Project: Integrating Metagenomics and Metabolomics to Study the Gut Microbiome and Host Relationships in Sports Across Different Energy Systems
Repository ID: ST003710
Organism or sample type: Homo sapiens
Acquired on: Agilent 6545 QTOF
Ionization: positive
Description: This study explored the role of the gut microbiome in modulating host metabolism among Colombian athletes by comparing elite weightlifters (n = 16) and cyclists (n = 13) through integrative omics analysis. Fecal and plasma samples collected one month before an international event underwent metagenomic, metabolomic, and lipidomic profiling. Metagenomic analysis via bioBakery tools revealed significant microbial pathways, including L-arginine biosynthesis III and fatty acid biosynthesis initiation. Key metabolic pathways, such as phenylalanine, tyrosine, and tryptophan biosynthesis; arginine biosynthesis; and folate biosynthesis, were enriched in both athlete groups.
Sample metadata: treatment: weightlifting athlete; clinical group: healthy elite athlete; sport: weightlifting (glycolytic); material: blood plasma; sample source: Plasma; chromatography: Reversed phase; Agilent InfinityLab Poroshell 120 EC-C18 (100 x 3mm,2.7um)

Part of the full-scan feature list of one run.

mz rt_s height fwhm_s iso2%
677.217 654 2.3e3 4 -
622.267 654 2.2e3 5 -
829.319 654 2.1e3 4 -
642.249 654 2.1e3 5 -
1001.658 654 1.8e3 4 -
611.230 654 1.8e3 4 -
240.101 654 1.7e3 5 -
621.303 654 1.5e3 4 -
135.117 654 1.5e3 8 -
667.189 654 1.3e3 4 -
184.087 655 4.8e3 7 -
184.099 655 4.7e3 7 -
483.368 655 4.0e3 5 -
449.290 655 2.3e3 4 -
466.317 655 2.2e3 3 -
121.064 655 2.1e3 54 -
602.259 655 1.4e3 5 -
582.249 655 1.3e3 4 -
649.234 655 1.3e3 4 -
643.258 656 2.2e3 4 -
582.296 656 1.7e3 6 -
583.299 656 1.2e3 6 -
586.309 657 1.6e3 4 -
123.117 657 1.4e3 12 -
140.068 657 1.2e3 9 -
95.086 657 1.2e3 22 -
93.956 658 1.8e3 6 -
494.325 660 5.6e3 6 -
71.940 660 2.8e3 9 -
128.951 660 1.5e3 9 -
121.028 660 1.2e3 7 -
293.175 661 3.6e3 5 -
397.310 661 1.6e3 5 -
219.175 661 1.3e3 4 -
500.276 664 5.9e3 4 -
385.275 664 4.2e3 4 -
306.280 664 3.4e3 4 -
548.275 664 3.2e3 4 -
460.283 664 3.2e3 5 -
380.199 664 1.9e3 5 -
783.618 664 1.8e3 13 -
805.557 664 1.3e3 5 -
522.257 664 1.2e3 4 -
338.342 665 3.7e3 34 -
508.341 665 3.4e3 5 -
484.282 665 2.4e3 4 -
781.557 665 2.1e3 6 -
590.320 666 7.2e3 4 -
361.274 666 6.1e3 6 -
224.129 666 3.8e3 43 -
625.246 666 2.6e3 3 -
640.285 666 2.6e3 7 -
256.300 666 2.3e3 10 -
611.229 666 2.2e3 8 -
606.297 666 1.8e3 4 -
1021.626 667 7.3e3 4 -
808.467 667 6.4e3 4 -
483.249 667 6.2e3 6 -
790.989 667 5.9e3 4 -
574.260 667 5.6e3 6 78
865.342 667 5.6e3 6 -
1083.638 667 5.5e3 4 -
577.259 667 3.2e3 4 -
798.980 667 3.1e3 4 -
997.626 667 2.4e3 4 -
817.958 667 2.0e3 4 -
801.985 667 1.9e3 4 -
712.328 667 1.2e3 6 -
1089.679 668 7.8e3 4 -
125.000 668 7.3e3 5 -
1077.630 668 7.2e3 4 -
548.299 668 7.0e3 6 -
806.463 668 7.0e3 4 -
539.314 668 5.3e3 5 -
1074.656 668 5.2e3 4 -
258.110 668 4.8e3 5 -
531.325 668 4.0e3 4 -
532.322 668 3.8e3 4 -
1053.158 668 3.6e3 4 -
604.291 668 3.5e3 5 -
637.420 668 3.5e3 5 -
1090.128 668 2.8e3 4 -
830.963 668 2.7e3 4 -
615.263 668 2.3e3 6 -
240.100 668 2.3e3 5 -
591.263 668 2.2e3 6 -
364.186 668 2.0e3 5 -
166.063 668 1.7e3 4 -
312.030 668 1.6e3 4 -
1094.642 668 1.2e3 4 -
256.003 668 1.2e3 5 -
803.986 669 5.7e3 4 -
818.963 669 4.6e3 4 -
588.315 669 3.2e3 5 -
815.984 669 3.2e3 4 -
820.465 669 2.3e3 4 -
598.259 669 1.9e3 4 -
622.265 669 1.4e3 5 -
889.341 669 1.3e3 4 -
609.230 670 5.0e3 9 -
643.256 670 4.1e3 5 -
586.308 670 3.4e3 4 -
642.248 670 2.9e3 8 -
600.260 670 2.0e3 4 -
507.249 670 2.0e3 4 -
570.793 670 1.8e3 6 -
603.264 670 1.6e3 7 -
658.291 671 5.4e3 4 -
630.295 671 3.0e3 5 -
677.216 671 2.7e3 8 -
687.245 671 2.7e3 8 -
667.188 671 1.6e3 4 -
666.247 671 1.5e3 4 -
70.942 671 1.2e3 19 -
149.060 672 1.4e3 28 -
123.117 673 1.2e3 39 -
106.992 673 1.2e3 29 -
496.340 674 5.3e3 5 -
140.068 674 1.6e3 10 -
113.964 674 1.2e3 16 -
107.086 674 1.2e3 7 -
448.343 675 5.9e3 4 -
242.284 675 4.9e3 5 -
106.942 675 1.3e3 7 -
437.193 675 1.3e3 7 -
128.950 675 1.2e3 11 -
315.196 676 6.6e3 5 -
133.101 676 4.3e3 4 -
337.178 676 2.8e3 4 -
281.051 676 1.8e3 4 -
189.092 676 1.7e3 5 -
105.070 676 1.6e3 23 -
570.357 677 3.6e3 4 -
165.091 677 1.3e3 5 -
332.332 678 4.7e3 8 -
478.292 678 3.0e3 5 -
344.352 678 1.2e3 9 -
84.946 678 1.2e3 7 -
121.101 679 1.4e3 26 -
158.155 679 1.2e3 18 -
158.190 679 1.2e3 6 -
74.938 679 1.2e3 7 -
299.368 680 3.6e3 6 -
346.009 680 1.5e3 25 -
521.389 680 1.2e3 13 -
369.352 681 1.6e3 67 -
451.157 681 1.2e3 15 -
542.323 682 4.9e3 5 -
522.347 682 4.1e3 4 -
606.296 682 2.9e3 6 -
616.286 682 2.4e3 6 -
578.255 682 2.2e3 6 -
102.091 682 1.9e3 9 -
296.295 682 1.6e3 5 -
807.570 682 1.3e3 17 -
558.296 682 1.2e3 4 -
863.324 682 1.2e3 5 -
755.987 683 8.3e3 4 -
770.462 683 6.5e3 4 -
459.249 683 6.2e3 5 -
523.299 683 5.3e3 4 43
522.798 683 4.9e3 4 -
1074.598 683 4.4e3 4 -
1035.640 683 4.0e3 5 -
166.063 683 4.0e3 4 -
579.262 683 3.8e3 5 -
598.265 683 3.6e3 6 43
258.111 683 3.6e3 4 -
240.100 683 3.4e3 5 -
803.980 683 3.2e3 4 -
515.312 683 3.1e3 5 -
755.493 683 3.0e3 4 -
841.342 683 3.0e3 5 -
507.325 683 2.6e3 4 -
580.293 683 2.4e3 5 -
564.315 683 2.2e3 5 -
399.359 683 2.2e3 5 -
830.554 683 2.2e3 4 -
591.262 683 2.1e3 4 74
1091.593 683 1.9e3 4 -
523.342 683 1.8e3 4 -
504.309 683 1.8e3 4 -
613.421 683 1.7e3 5 -
185.103 683 1.6e3 4 -
212.053 683 1.6e3 6 -
823.330 683 1.5e3 6 -
277.217 683 1.5e3 22 -
482.284 683 1.4e3 5 -
585.229 684 6.0e3 7 45
618.247 684 3.2e3 7 38
566.306 684 2.8e3 5 -
634.291 684 2.6e3 7 -
805.318 684 2.5e3 5 -
830.497 684 2.0e3 5 -
653.216 684 1.9e3 7 -
475.222 684 1.8e3 5 -
555.293 684 1.6e3 6 -
664.248 684 1.5e3 5 -
832.473 684 1.3e3 4 -
862.430 684 1.2e3 4 -
528.309 685 4.3e3 3 -
780.553 685 4.0e3 19 -
804.553 685 2.5e3 13 -
643.186 685 1.3e3 6 -
327.078 686 3.1e3 5 -
437.373 686 2.6e3 5 -
506.359 686 1.6e3 4 -
372.312 686 1.5e3 9 -
122.054 686 1.3e3 15 -
568.339 687 3.3e3 6 -
93.956 688 1.4e3 7 -
112.099 688 1.3e3 12 -
279.232 688 1.3e3 28 -
135.117 688 1.2e3 11 -
605.309 690 3.6e3 5 -
132.102 690 1.4e3 9 -
119.086 691 2.9e3 7 -
179.144 691 2.3e3 4 -
209.154 691 1.9e3 7 -
339.346 691 1.6e3 22 -
344.353 691 1.3e3 4 -
135.080 691 1.2e3 8 -
302.020 692 2.4e3 15 -
222.113 692 1.6e3 13 -
102.946 692 1.2e3 8 -
133.101 692 1.2e3 11 -
211.134 694 5.0e3 4 -
338.343 694 4.9e3 17 -
137.096 694 1.3e3 4 -
476.276 695 4.4e3 4 -
436.283 695 3.5e3 4 -
191.086 695 3.2e3 4 -
77.941 695 2.9e3 17 -
282.280 695 2.7e3 4 -
98.951 695 1.5e3 5 -
510.212 695 1.5e3 4 -
155.070 695 1.3e3 6 -
179.107 695 1.3e3 4 -
313.295 696 1.7e3 9 -
789.615 696 1.2e3 13 -
298.366 697 2.0e3 10 -
805.555 697 1.5e3 4 -
249.186 698 8.4e3 4 -
766.482 698 2.5e3 7 -
1017.637 699 7.6e3 7 -
459.249 699 6.7e3 8 -
754.991 699 5.7e3 6 -
508.323 699 4.5e3 6 -
536.298 699 3.5e3 9 -
564.315 699 3.2e3 8 -
314.278 699 2.7e3 10 -
1017.129 699 2.1e3 4 -
772.014 699 1.9e3 5 -
581.295 699 1.6e3 7 -
283.263 699 1.6e3 7 -
267.647 699 1.2e3 5 -
515.314 700 8.3e3 6 -
762.979 700 5.3e3 5 -
1010.646 700 4.9e3 4 -
507.826 700 4.3e3 6 -
507.324 700 4.2e3 7 -
552.260 700 4.0e3 7 46
591.262 700 3.4e3 8 -
166.063 700 3.2e3 5 -
314.030 700 2.7e3 7 -
570.355 700 2.7e3 5 -
312.030 700 2.4e3 6 -
352.186 700 2.2e3 5 -
897.691 700 2.1e3 5 -
366.662 700 1.8e3 5 -
1054.120 700 1.6e3 4 -
237.993 700 1.5e3 4 -
522.303 700 1.5e3 4 -
419.256 700 1.4e3 4 -
1063.670 701 4.7e3 4 64
1091.597 701 4.5e3 5 48
841.342 701 4.5e3 8 -
1014.155 701 4.1e3 5 -
613.419 701 3.8e3 7 -
1043.137 701 3.7e3 4 -
1027.664 701 3.6e3 7 -
1045.139 701 3.1e3 5 -
567.263 701 3.1e3 7 -
550.260 701 2.6e3 7 -
593.263 701 1.8e3 8 -
795.973 701 1.6e3 5 -
798.922 701 1.4e3 5 -
797.976 701 1.3e3 7 -
1035.639 702 6.9e3 7 -
568.338 702 5.6e3 6 -
1074.597 702 5.5e3 7 -
598.266 702 4.1e3 9 42
580.292 702 4.0e3 8 -
450.359 702 2.9e3 5 -
1065.646 702 2.9e3 6 -
1094.603 702 2.7e3 6 -
1042.590 702 2.6e3 6 -
782.458 702 2.2e3 5 -
748.542 702 2.0e3 7 -
566.308 702 2.0e3 8 -
780.993 702 1.8e3 4 -
578.255 702 1.7e3 13 -
1081.639 702 1.6e3 6 -
923.066 702 1.5e3 7 -
509.343 702 1.4e3 5 -
1090.592 702 1.2e3 6 -
1083.609 702 1.2e3 4 -
1067.650 702 1.2e3 4 -
343.154 702 1.2e3 8 -
480.309 703 8.0e3 5 -
1017.687 703 3.7e3 6 -
579.263 703 3.1e3 5 -
533.789 703 1.9e3 7 -
688.328 703 1.6e3 3 -
863.323 703 1.5e3 4 -
567.307 703 1.3e3 7 -
783.337 703 1.3e3 8 -
830.498 703 1.2e3 5 -
339.290 704 6.2e3 5 -
585.228 704 5.3e3 6 37
634.292 704 4.3e3 6 -
606.297 704 3.4e3 5 -
341.269 704 3.3e3 4 -
653.217 704 3.2e3 4 -
618.247 704 3.0e3 7 -
663.245 704 2.8e3 9 -
643.187 704 2.4e3 4 -
601.246 704 2.2e3 4 -
616.287 704 1.5e3 13 -
588.235 704 1.3e3 10 -
608.293 704 1.2e3 11 -
104.135 704 1.2e3 4 -
271.319 705 1.3e3 4 -
645.187 705 1.3e3 4 -
194.118 706 4.7e3 42 -
424.342 706 1.6e3 4 -
286.311 706 1.3e3 9 -
133.101 706 1.2e3 7 -
564.325 707 2.7e3 4 -
704.515 707 2.3e3 7 -
534.355 707 1.3e3 4 -
528.309 708 8.2e3 4 -
240.270 708 6.0e3 5 -
560.312 708 5.4e3 4 -
621.273 708 3.8e3 5 -
611.245 708 3.3e3 4 -
644.265 708 2.7e3 4 -
184.110 708 2.5e3 6 -
73.945 708 2.3e3 44 -
624.283 708 1.9e3 4 -
504.346 708 1.9e3 6 -
689.261 708 1.8e3 4 -
660.308 708 1.8e3 4 -
279.094 708 1.6e3 20 -
528.343 708 1.6e3 8 -
485.264 708 1.5e3 4 -
605.275 708 1.5e3 4 -
679.230 708 1.4e3 6 -
604.272 708 1.4e3 4 -
613.244 708 1.2e3 5 -
592.320 708 1.2e3 5 -
616.464 709 3.1e3 9 -
660.490 709 2.4e3 10 -
106.992 709 1.4e3 8 -
430.373 709 1.2e3 7 -
572.437 711 3.4e3 6 -
316.284 711 2.9e3 5 -
161.096 712 3.3e3 6 -
528.411 712 3.2e3 6 -
333.146 712 2.3e3 4 -
135.044 713 8.5e3 10 -
484.386 713 3.4e3 7 -
116.972 713 2.8e3 14 -
440.359 713 2.8e3 5 -
85.943 713 2.2e3 41 -
121.029 713 1.4e3 10 -
379.305 713 1.3e3 7 -
165.055 713 1.3e3 51 -
465.357 713 1.3e3 11 -
235.206 713 1.2e3 15 -
335.280 714 1.9e3 7 -
396.333 714 1.2e3 7 -
372.348 715 6.4e3 4 -
581.309 715 5.8e3 6 -
78.997 715 3.3e3 20 -
298.364 715 1.5e3 7 -
228.269 715 1.2e3 19 -
447.347 716 2.1e3 8 -
283.263 716 1.9e3 5 -
102.955 716 1.3e3 16 -
540.366 717 5.9e3 5 -
219.174 717 4.2e3 5 -
327.338 717 2.2e3 4 -
429.377 717 2.0e3 4 -
222.113 717 1.7e3 27 -
440.312 717 1.6e3 6 -
89.940 717 1.4e3 21 -
787.655 717 1.2e3 7 -
310.311 718 1.4e3 5 -
502.291 719 5.8e3 4 -
